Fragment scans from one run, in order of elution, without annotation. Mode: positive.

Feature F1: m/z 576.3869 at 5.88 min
**very strong, > 60 %** 576.3853
**medium, 5–25 %** 133.0835
**weak, ≤ 5 %** 85.0950	89.0553	177.1120	199.1272	221.1370	243.1496	573.9109	574.4097

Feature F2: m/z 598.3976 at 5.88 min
**very strong, > 60 %** 598.3980
**weak, ≤ 5 %** 85.0957	89.0556	133.0838	166.0887	177.1120	459.2731	587.9119	595.9221	596.4266

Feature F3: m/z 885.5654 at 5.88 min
**very strong, > 60 %** 885.5664
**weak, ≤ 5 %** 323.0912	367.1130	411.1418	439.3584	445.3148	489.3405	533.3679	577.3943	864.5816

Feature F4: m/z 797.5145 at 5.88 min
**very strong, > 60 %** 797.5146
**weak, ≤ 5 %** 367.1106	383.2777	401.2870	411.1338	445.3136	489.3390	490.3443	776.5229	795.5486

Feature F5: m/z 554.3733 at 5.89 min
**very strong, > 60 %** 554.3719
**medium, 5–25 %** 133.0837	177.1112	551.6339
**weak, ≤ 5 %** 89.0558	155.0983	199.1262	221.1401	277.2166	543.3785

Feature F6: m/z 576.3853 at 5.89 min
**very strong, > 60 %** 576.3853
**medium, 5–25 %** 133.0813
**weak, ≤ 5 %** 89.0552	173.1142	177.1126	277.2175	295.2263	565.3965	573.9053	574.4136

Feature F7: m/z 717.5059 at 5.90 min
**very strong, > 60 %** 117.0873	175.1320	186.1236	215.1461	244.1649
**strong, 25–60 %** 233.1730	302.2064	447.2916	505.3290	715.5224

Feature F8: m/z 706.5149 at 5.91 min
**very strong, > 60 %** 175.1317
**strong, 25–60 %** 108.0820	117.0884	137.1061	166.1259	204.1537	233.1745	262.1964	291.2155	401.2896

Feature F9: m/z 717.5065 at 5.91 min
**very strong, > 60 %** 117.0880	175.1335	186.1237	215.1440	244.1664
**strong, 25–60 %** 157.1013	233.1748	273.1893	302.2096	447.2938

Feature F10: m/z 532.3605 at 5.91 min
**very strong, > 60 %** 532.3580
**medium, 5–25 %** 89.0561	133.0834
**weak, ≤ 5 %** 155.0963	177.1136	188.1006	199.1269	521.3646	525.2937	529.8831

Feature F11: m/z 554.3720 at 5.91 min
**very strong, > 60 %** 554.3717
**medium, 5–25 %** 277.2159	295.2276	551.6309
**weak, ≤ 5 %** 89.0550	133.0826	177.1142	239.2362	551.8926	552.6423

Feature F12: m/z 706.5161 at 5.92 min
**very strong, > 60 %** 108.0827	117.0879	175.1315	204.1538	233.1750
**strong, 25–60 %** 137.1049	166.1267	262.1957	291.2169
**medium, 5–25 %** 115.0724

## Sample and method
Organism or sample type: Homo sapiens
Acquired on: maXis
Study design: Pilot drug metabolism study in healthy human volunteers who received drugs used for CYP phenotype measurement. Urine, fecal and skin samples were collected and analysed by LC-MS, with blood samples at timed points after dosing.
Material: skin
Clinical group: healthy
Study: DrugMetabolism
